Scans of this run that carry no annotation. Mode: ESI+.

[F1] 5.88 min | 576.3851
85.0953 | 5
89.0524 | 9
102.0627 | 6
133.0820 | 20
144.0734 | 8
151.1071 | 6
155.0963 | 5
166.0879 | 14
177.1100 | 21
188.0990 | 8
199.1238 | 10
210.1148 | 7
221.1374 | 7
232.1309 | 7
254.1389 | 11
277.2154 | 11
295.2263 | 7
439.2599 | 7
521.3730 | 8
543.3797 | 9
543.4678 | 5
543.8823 | 11
565.3912 | 11
565.8934 | 11
573.4163 | 6
573.9091 | 22
574.4028 | 19
576.3843 | 999

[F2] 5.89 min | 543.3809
85.0949 | 166
87.0377 | 86
89.0525 | 796
97.0978 | 115
117.0869 | 111
133.0815 | 999
144.0722 | 287
166.0877 | 736
177.1076 | 404
188.1008 | 451
210.1147 | 578
219.1189 | 120
221.1374 | 192
232.1257 | 288
243.1494 | 83
254.1407 | 317
292.2298 | 78
298.1656 | 112
314.2433 | 139
333.1928 | 130
336.2589 | 217
341.3447 | 94
358.2703 | 115
377.2184 | 258
395.2311 | 143
417.2368 | 379
417.7411 | 115
419.2306 | 78
421.2469 | 122
481.2631 | 103
525.2880 | 276
540.3386 | 87
541.3926 | 140
541.4338 | 89
543.3840 | 345

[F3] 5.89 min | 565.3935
85.0962 | 147
89.0527 | 692
97.0974 | 174
111.1130 | 98
113.1259 | 106
117.0862 | 105
133.0805 | 999
144.0752 | 446
155.0985 | 88
166.0868 | 231
177.1092 | 532
188.1006 | 525
210.1135 | 316
221.1362 | 157
232.1271 | 393
254.1426 | 393
298.1736 | 81
320.1845 | 103
333.1857 | 132
336.7609 | 164
358.2667 | 100
377.2133 | 184
385.3603 | 101
439.2597 | 164
525.2892 | 98
561.8550 | 93
562.3603 | 267
562.8628 | 528
563.3583 | 275
563.4288 | 167
563.8707 | 105
565.3915 | 353

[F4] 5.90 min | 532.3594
85.0957 | 6
89.0531 | 36
102.0633 | 8
133.0823 | 52
144.0739 | 5
155.0954 | 22
166.0865 | 7
177.1102 | 39
178.1141 | 5
188.0989 | 9
199.1229 | 17
221.1360 | 11
243.1503 | 10
265.1639 | 6
395.2225 | 5
521.3683 | 12
521.8717 | 11
522.3736 | 6
525.2863 | 7
529.8845 | 10
530.3831 | 12
532.3585 | 999

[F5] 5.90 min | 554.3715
85.0954 | 9
89.0536 | 13
133.0809 | 22
144.0728 | 14
155.0954 | 8
166.0873 | 8
171.0992 | 7
177.1080 | 14
179.1373 | 5
188.0986 | 16
210.1151 | 10
221.1370 | 15
239.2328 | 11
254.1411 | 5
277.2115 | 23
295.2263 | 22
296.2352 | 5
417.2377 | 10
471.3638 | 7
521.8692 | 5
543.3790 | 15
543.8854 | 10
544.3810 | 5
551.6304 | 17
551.8973 | 9
552.3983 | 7
554.3718 | 999

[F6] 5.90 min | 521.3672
85.0944 | 166
89.0535 | 999
90.0600 | 110
117.0822 | 127
133.0800 | 792
141.1618 | 115
144.0743 | 381
155.0963 | 113
166.0873 | 471
177.1080 | 336
188.0982 | 358
210.1139 | 385
221.1401 | 217
232.1271 | 307
249.1885 | 133
254.1399 | 172
276.1505 | 123
298.1689 | 172
333.1856 | 135
336.2600 | 149
377.2174 | 194
384.2326 | 104
395.2306 | 463
395.7341 | 184
421.2427 | 127
473.3102 | 117
481.2535 | 139
487.4301 | 111
518.3250 | 111
519.4076 | 111
521.3633 | 262

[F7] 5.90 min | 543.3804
83.0805 | 118
85.0942 | 210
89.0537 | 999
117.0824 | 158
133.0807 | 771
144.0736 | 476
155.0968 | 120
166.0890 | 528
177.1080 | 243
188.1017 | 438
210.1152 | 238
214.1559 | 143
221.1370 | 263
232.1321 | 283
253.2937 | 108
254.1466 | 118
297.3150 | 113
305.1624 | 128
333.1830 | 128
336.2541 | 270
371.2093 | 105
377.2062 | 208
417.2363 | 205
417.7445 | 153
421.2458 | 170
457.3116 | 103
510.8554 | 205
525.2896 | 145
540.3439 | 370
540.4034 | 173
540.9033 | 163
541.3265 | 98
541.4177 | 318
541.8460 | 110
543.3738 | 188

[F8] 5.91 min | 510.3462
85.0958 | 8
89.0537 | 25
102.0606 | 8
133.0815 | 48
144.0724 | 10
146.0889 | 6
155.0931 | 17
166.0864 | 5
177.1090 | 34
188.1003 | 11
199.1238 | 15
221.1368 | 10
373.2168 | 10
373.7208 | 8
427.3375 | 12
499.3518 | 9
507.8678 | 7
510.3452 | 999

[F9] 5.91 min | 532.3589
85.0936 | 8
89.0534 | 23
102.0630 | 9
117.0818 | 6
133.0816 | 30
144.0719 | 9
166.0833 | 6
177.1100 | 7
188.0945 | 8
221.1320 | 11
232.1224 | 6
361.1917 | 11
373.7080 | 8
417.2529 | 8
419.2338 | 5
421.2415 | 6
473.3142 | 13
521.3642 | 7
521.8681 | 9
530.3786 | 6
532.3580 | 999

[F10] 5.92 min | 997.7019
993.7499 | 23
994.6713 | 5
994.7582 | 15
995.7023 | 9
997.7009 | 999

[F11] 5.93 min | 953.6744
932.6964 | 5
949.7223 | 25
950.7260 | 11
953.6752 | 999

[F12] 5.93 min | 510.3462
85.0936 | 8
89.0539 | 27
99.1117 | 6
117.0873 | 6
124.0747 | 8
133.0824 | 24
144.0749 | 9
146.0899 | 7
155.0968 | 5
166.0864 | 6
175.0907 | 5
177.1108 | 9
188.0994 | 5
221.1376 | 6
373.2122 | 10
427.3318 | 9
428.3490 | 9
499.3515 | 8
499.8934 | 5
507.8675 | 8
508.3759 | 5
510.3456 | 999

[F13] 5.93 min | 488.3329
80.0483 | 6
89.0537 | 32
99.1119 | 6
102.0631 | 10
111.0680 | 5
117.0849 | 8
124.0762 | 13
133.0831 | 52
142.0869 | 11
144.0714 | 7
146.0928 | 6
155.0972 | 14
166.0841 | 6
177.1096 | 30
178.1122 | 5
199.1232 | 10
221.1379 | 13
298.1736 | 6
351.2016 | 8
411.3572 | 13
459.2742 | 6
477.8348 | 5
485.4193 | 6
485.8485 | 5
486.4228 | 7
488.3325 | 999

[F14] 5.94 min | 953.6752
949.7259 | 23
950.7220 | 10
953.6744 | 999

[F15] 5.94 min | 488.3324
87.0379 | 6
89.0535 | 29
117.0855 | 7
120.0733 | 7
124.0764 | 14
133.0817 | 34
155.0973 | 5
163.0715 | 6
166.0854 | 6
175.1452 | 6
177.1029 | 6
178.1161 | 8
210.1079 | 8
221.1378 | 5
232.1310 | 5
235.1265 | 8
262.1308 | 6
267.2165 | 5
275.2374 | 7
293.2255 | 7
322.1662 | 5
331.1818 | 5
351.2010 | 16
369.3091 | 7
399.8025 | 6
405.3789 | 8
406.3499 | 6
411.3634 | 9
457.5200 | 8
485.3407 | 11
485.3769 | 11
485.4136 | 7
486.3892 | 5
488.3326 | 999

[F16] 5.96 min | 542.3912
81.0248 | 644
101.0900 | 66
115.0853 | 61
115.1065 | 793
116.1075 | 58
117.0870 | 389
173.1505 | 999
174.1553 | 180
175.1294 | 150
185.1310 | 585
191.1585 | 38
214.1537 | 589
231.1941 | 293
232.1947 | 87
233.1759 | 175
243.1751 | 112
244.1770 | 36
251.1774 | 47
272.1924 | 51
272.7002 | 61
289.2398 | 54
291.2157 | 87
311.2215 | 40
347.2788 | 117
369.2607 | 109
371.2368 | 144
387.2709 | 60
407.2918 | 42
426.3104 | 38
427.3040 | 44
429.2830 | 111
430.2907 | 61
485.3516 | 54
487.3232 | 55
488.3248 | 37
540.3582 | 63

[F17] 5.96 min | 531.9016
97.0607 | 28
99.0727 | 29
101.0920 | 117
108.0802 | 31
115.0690 | 137
115.1063 | 500
116.1096 | 41
117.0862 | 999
118.0886 | 91
133.0815 | 48
137.1031 | 32
145.1145 | 43
157.1210 | 45
173.1490 | 362
174.1469 | 69
175.1290 | 505
176.1313 | 65
177.1052 | 22
203.1576 | 20
227.1610 | 21
231.1964 | 37
233.1735 | 340
234.1746 | 40
239.1534 | 32
251.1800 | 36
282.2814 | 32
291.2127 | 96
292.2236 | 41
349.2608 | 41
350.2559 | 25
449.3818 | 73
529.3956 | 23
529.4921 | 33

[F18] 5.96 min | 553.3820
81.0264 | 8
115.1067 | 16
117.1154 | 6
173.1543 | 24
177.1241 | 5
185.1310 | 11
214.1502 | 6
243.1720 | 8
272.6991 | 8
277.2172 | 6
295.2321 | 5
471.3676 | 50
472.3646 | 15
550.6302 | 53
551.4037 | 7
551.4553 | 10
551.6272 | 36
553.3820 | 999

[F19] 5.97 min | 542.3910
81.0244 | 620
82.0279 | 46
101.0897 | 58
115.1074 | 792
117.0863 | 431
173.1507 | 999
174.1525 | 110
175.1294 | 180
185.1325 | 609
186.1358 | 53
214.1534 | 536
231.1932 | 294
232.1975 | 38
233.1718 | 137
243.1753 | 235
251.1859 | 34
255.1565 | 46
272.1961 | 111
272.6982 | 33
289.2368 | 103
291.2147 | 38
301.2158 | 49
301.7190 | 39
311.2196 | 36
330.2373 | 51
347.2801 | 71
369.2620 | 41
371.2420 | 93
372.2465 | 34
387.2751 | 68
427.3003 | 83
428.3050 | 32
429.2831 | 116
485.3475 | 54
487.3272 | 52
503.3541 | 34

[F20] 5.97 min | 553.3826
115.1084 | 13
173.1514 | 15
185.1335 | 11
214.1519 | 16
243.1741 | 6
471.3675 | 29
472.3680 | 11
550.6261 | 54
551.4423 | 7
551.6343 | 24
553.3809 | 999

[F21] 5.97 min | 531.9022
99.0747 | 97
101.0903 | 50
115.0714 | 128
115.1063 | 480
116.1104 | 75
117.0867 | 999
118.0900 | 74
135.0975 | 21
159.1330 | 25
166.1254 | 34
173.1505 | 289
174.1491 | 38
175.1299 | 566
176.1331 | 98
177.1340 | 23
231.1983 | 22
233.1729 | 224
234.1716 | 40
291.2126 | 55
349.2561 | 31

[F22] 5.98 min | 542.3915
81.0246 | 569
101.0906 | 118
115.0694 | 36
115.1072 | 692
116.1118 | 69
117.0860 | 431
159.1378 | 36
173.1511 | 999
174.1538 | 126
175.1296 | 177
185.1318 | 652
214.1535 | 532
215.1563 | 66
231.1924 | 276
232.1952 | 31
233.1733 | 152
243.1738 | 229
255.1597 | 30
272.1966 | 102
272.7002 | 42
289.2386 | 132
291.2133 | 30
301.2163 | 82
311.2190 | 75
347.2798 | 35
369.2593 | 65
371.2373 | 82
387.2715 | 45
427.3012 | 36
429.2790 | 113
445.3153 | 48
485.3473 | 40
487.3188 | 49
503.3540 | 34

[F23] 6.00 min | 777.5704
773.6206 | 9
777.5698 | 999

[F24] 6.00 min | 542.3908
81.0246 | 484
99.0770 | 74
101.0919 | 96
115.0731 | 48
115.1068 | 742
116.1113 | 110
117.0861 | 380
159.1335 | 50
173.1509 | 999
174.1537 | 130
175.1286 | 246
185.1327 | 681
214.1523 | 566
231.1931 | 348
232.1966 | 45
233.1751 | 155
243.1743 | 222
272.1977 | 84
283.2854 | 43
289.2379 | 91
291.2161 | 42
301.2173 | 46
311.2172 | 63
312.2196 | 46
313.1981 | 47
347.2792 | 52
369.2585 | 121
371.2421 | 112
387.2691 | 82
427.3055 | 99
429.2846 | 112
487.3221 | 49
503.3561 | 58

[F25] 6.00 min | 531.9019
79.0490 | 21
99.0744 | 62
101.0895 | 42
108.0809 | 24
115.0696 | 95
115.1065 | 475
116.1126 | 47
117.0862 | 999
118.0896 | 54
137.1062 | 30
145.1203 | 30
157.1179 | 39
159.1339 | 34
173.1129 | 26
173.1505 | 310
174.1473 | 56
175.1300 | 482
176.1368 | 45
203.1620 | 30
233.1740 | 221
234.1744 | 31
282.2762 | 22
291.2175 | 91
349.2585 | 51

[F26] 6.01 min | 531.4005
75.0367 | 21
87.0352 | 29
99.0749 | 81
101.0917 | 152
108.0803 | 37
115.0698 | 92
115.1069 | 521
116.1111 | 37
117.0860 | 999
118.0740 | 24
118.0892 | 53
137.1006 | 48
145.1195 | 21
157.1192 | 44
159.1319 | 70
166.1266 | 54
173.1511 | 454
174.1545 | 72
175.1309 | 488
176.1321 | 129
177.1438 | 29
193.1410 | 21
232.1757 | 21
233.1726 | 290
234.1890 | 23
251.1889 | 23
262.1888 | 26
291.2195 | 87
309.2300 | 26
349.2534 | 30
349.2702 | 31
367.2789 | 28
407.2935 | 26
449.3820 | 38
465.3367 | 42
529.3919 | 24

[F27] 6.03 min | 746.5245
81.0233 | 36
99.0752 | 94
108.0819 | 37
115.0708 | 99
117.0861 | 233
157.1027 | 83
157.1172 | 110
175.1288 | 115
186.1200 | 172
215.1415 | 194
233.1705 | 132
244.1623 | 167
273.1822 | 145
291.2177 | 51
302.2059 | 75
302.7079 | 57
313.2042 | 57
331.2175 | 73
337.1059 | 42
360.2483 | 51
389.2556 | 117
447.2952 | 67
503.3112 | 38
505.3375 | 112
506.3291 | 38
561.3654 | 48
563.3791 | 71
564.4261 | 56
621.4208 | 108
622.4207 | 52
679.4736 | 70
737.4992 | 83
743.5133 | 55
743.5668 | 46
744.1796 | 43
744.8420 | 999

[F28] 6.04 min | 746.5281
81.0245 | 89
99.0737 | 100
101.0898 | 120
115.0705 | 143
117.0866 | 227
157.1017 | 177
157.1195 | 168
175.1306 | 218
185.1150 | 68
186.1212 | 227
215.1414 | 302
233.1709 | 186
235.1587 | 79
243.1555 | 74
244.1641 | 298
273.1847 | 264
291.2172 | 90
302.2025 | 179
302.7078 | 73
331.2045 | 67
331.7300 | 67
360.2487 | 74
389.2501 | 151
445.2684 | 74
447.2980 | 189
505.3353 | 168
506.3379 | 71
563.3757 | 109
621.4305 | 116
622.4277 | 76
679.4760 | 90
680.4649 | 74
737.5110 | 90
743.5153 | 68
743.5557 | 92
744.8453 | 999

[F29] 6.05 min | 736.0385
87.0372 | 187
99.0751 | 208
101.0915 | 237
108.0809 | 860
115.0715 | 206
117.0862 | 571
137.1027 | 291
157.1194 | 155
166.1247 | 273
175.1305 | 660
176.1339 | 94
186.1196 | 172
204.1508 | 305
224.1679 | 88
233.1740 | 639
248.1610 | 89
262.1938 | 258
267.1762 | 138
287.1921 | 101
291.2202 | 162
320.2385 | 163
331.2129 | 88
351.2250 | 134
367.2638 | 167
371.2411 | 139
380.2446 | 247
409.2629 | 196
425.3040 | 87
438.2864 | 197
467.3124 | 141
467.8118 | 105
483.3466 | 116
496.3349 | 137
505.3276 | 88
525.8547 | 109
733.5433 | 999

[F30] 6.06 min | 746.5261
81.0251 | 184
87.0383 | 76
99.0755 | 153
101.0877 | 78
115.0715 | 109
117.0854 | 377
157.1001 | 67
157.1207 | 73
175.1303 | 230
185.1141 | 111
186.1225 | 549
197.1161 | 67
214.1351 | 73
215.1437 | 315
233.1729 | 221
244.1626 | 438
272.1797 | 124
273.1863 | 310
301.2014 | 79
302.2062 | 142
302.7077 | 72
331.2098 | 167
389.2463 | 166
445.2752 | 88
447.2902 | 336
448.2859 | 102
505.3371 | 140
563.3785 | 184
621.4192 | 77
677.4379 | 92
679.4606 | 230
737.5038 | 203
742.9995 | 66
743.5238 | 86
744.8446 | 999
746.5229 | 127

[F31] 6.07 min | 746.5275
99.0749 | 245
101.0924 | 90
115.0695 | 248
117.0860 | 351
157.0997 | 171
157.1186 | 189
159.1347 | 117
175.1289 | 286
185.1132 | 223
186.1194 | 376
214.1327 | 100
215.1417 | 310
233.1754 | 214
235.1625 | 90
244.1629 | 380
264.1776 | 73
273.1860 | 172
291.2144 | 105
302.2077 | 176
302.7109 | 77
303.2113 | 99
331.2280 | 137
331.7303 | 83
389.2518 | 260
447.2978 | 241
503.3204 | 104
505.3359 | 289
506.3362 | 100
563.3743 | 148
619.4023 | 66
621.4191 | 195
679.4562 | 109
737.5088 | 113
738.5056 | 96
742.9913 | 112
744.8430 | 999

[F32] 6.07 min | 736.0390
87.0379 | 102
99.0742 | 141
101.0922 | 134
108.0806 | 822
115.0701 | 313
117.0863 | 653
118.0901 | 98
137.1021 | 679
157.1201 | 259
159.1379 | 144
166.1252 | 385
175.1301 | 999
186.1213 | 136
195.1459 | 134
204.1523 | 464
233.1722 | 776
262.1934 | 475
267.1789 | 96
273.1869 | 98
291.2133 | 303
292.2193 | 100
305.8683 | 104
325.2153 | 110
349.2609 | 131
351.2234 | 123
367.2703 | 162
380.2470 | 168
425.3159 | 145
438.2877 | 241
467.3100 | 260
467.8089 | 97
483.3533 | 104
496.3191 | 123
524.3429 | 98
541.3901 | 104
733.5485 | 254

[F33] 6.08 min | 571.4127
81.0243 | 557
99.0754 | 57
101.0935 | 79
115.1065 | 709
116.1090 | 134
117.0850 | 363
159.1323 | 51
173.1504 | 999
175.1292 | 200
177.1134 | 55
185.1311 | 681
214.1541 | 566
231.1907 | 234
232.1976 | 69
233.1729 | 152
243.1744 | 248
272.1985 | 138
289.2351 | 129
291.2210 | 55
311.2223 | 137
313.1992 | 60
347.2804 | 67
369.2630 | 50
371.2365 | 131
387.2706 | 129
389.2536 | 70
405.3253 | 63
427.2992 | 70
429.2884 | 90
445.3115 | 52
487.3203 | 69
488.3279 | 67
503.3643 | 49
543.3842 | 53
561.3896 | 65

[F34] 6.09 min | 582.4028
115.1073 | 9
123.1112 | 5
173.1536 | 8
185.1324 | 16
214.1529 | 8
243.2023 | 8
272.1934 | 6
279.2332 | 8
295.2282 | 5
301.7215 | 5
330.2304 | 6
558.0129 | 8
579.4168 | 5
579.9121 | 5
580.4154 | 7
582.4031 | 999

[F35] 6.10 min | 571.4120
81.0249 | 542
82.0294 | 36
99.0752 | 42
101.0903 | 87
115.0696 | 56
115.1062 | 717
117.0867 | 419
157.1176 | 35
159.1343 | 51
173.1507 | 999
174.1545 | 104
175.1276 | 131
185.1321 | 699
214.1541 | 651
231.1936 | 366
232.1964 | 69
233.1717 | 144
243.1738 | 265
244.1792 | 41
272.2000 | 115
289.2366 | 110
301.2184 | 75
311.2150 | 57
313.1943 | 40
347.2748 | 69
369.2637 | 69
371.2379 | 78
387.2718 | 39
427.3018 | 44
429.2809 | 137
445.3148 | 69
485.3452 | 41
487.3240 | 61
503.3533 | 39
543.3995 | 36
561.3956 | 41

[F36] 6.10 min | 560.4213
99.0741 | 53
101.0901 | 128
108.0807 | 25
115.0714 | 85
115.1067 | 534
116.1104 | 51
117.0863 | 999
118.0902 | 82
137.1037 | 39
145.1165 | 26
157.1207 | 25
166.1231 | 25
173.1174 | 23
173.1514 | 393
174.1502 | 62
175.1299 | 602
176.1324 | 65
231.1929 | 38
233.1725 | 305
279.2323 | 27
291.2175 | 54
292.2162 | 30
309.2285 | 25
349.2567 | 72
367.2659 | 20
407.2957 | 26
543.4770 | 57
544.4785 | 20
557.4370 | 149
558.4422 | 84

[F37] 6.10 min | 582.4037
81.0232 | 5
115.1050 | 10
173.1526 | 9
185.1316 | 9
214.1537 | 12
243.1758 | 8
279.2365 | 5
558.0154 | 6
571.4247 | 5
580.4291 | 6
582.4033 | 999

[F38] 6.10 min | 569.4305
81.0250 | 508
99.0739 | 52
101.0926 | 60
115.0710 | 43
115.1069 | 697
116.1095 | 84
117.0866 | 427
159.1368 | 58
173.1506 | 999
174.1517 | 102
175.1291 | 164
185.1324 | 575
214.1533 | 847
231.1936 | 404
232.1978 | 55
233.1738 | 155
243.1753 | 288
249.2047 | 62
255.1550 | 46
272.1971 | 138
289.2379 | 153
291.2169 | 87
301.2183 | 56
311.2225 | 77
347.2793 | 82
369.2607 | 115
371.2405 | 98
387.2691 | 48
427.2995 | 89
429.2821 | 214
445.3134 | 50
485.3459 | 45
487.3215 | 100
503.3529 | 52
543.3788 | 55

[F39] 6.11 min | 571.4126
81.0245 | 415
99.0745 | 40
101.0914 | 110
115.0705 | 32
115.1067 | 696
116.1094 | 76
117.0868 | 395
118.0887 | 33
173.1512 | 999
174.1539 | 139
175.1290 | 143
185.1311 | 546
214.1530 | 567
231.1923 | 235
232.1981 | 32
233.1720 | 151
243.1741 | 217
249.2032 | 51
272.1977 | 128
272.6962 | 39
289.2352 | 70
311.2200 | 67
347.2758 | 46
369.2591 | 88
371.2374 | 101
387.2696 | 48
427.3082 | 40
429.2796 | 120
445.3103 | 47
485.3406 | 43
487.3238 | 45
503.3513 | 55
543.3814 | 31
544.3900 | 33
545.3652 | 31
561.4055 | 36

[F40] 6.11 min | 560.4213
87.0368 | 25
99.0747 | 33
101.0895 | 76
108.0813 | 46
115.0696 | 113
115.1070 | 479
116.1103 | 48
117.0861 | 999
118.0904 | 72
137.1024 | 32
145.1171 | 23
157.1196 | 25
173.1513 | 396
174.1528 | 63
175.1301 | 626
176.1333 | 80
231.1938 | 22
233.1726 | 307
234.1765 | 39
235.1799 | 21
279.2329 | 24
291.2157 | 74
292.2173 | 21
349.2613 | 47
407.3030 | 23
465.3383 | 26
543.4780 | 24
557.4453 | 39

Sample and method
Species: Homo sapiens
Instrument: maXis
Material: skin
Clinical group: healthy
Data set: DrugMetabolism
Keywords: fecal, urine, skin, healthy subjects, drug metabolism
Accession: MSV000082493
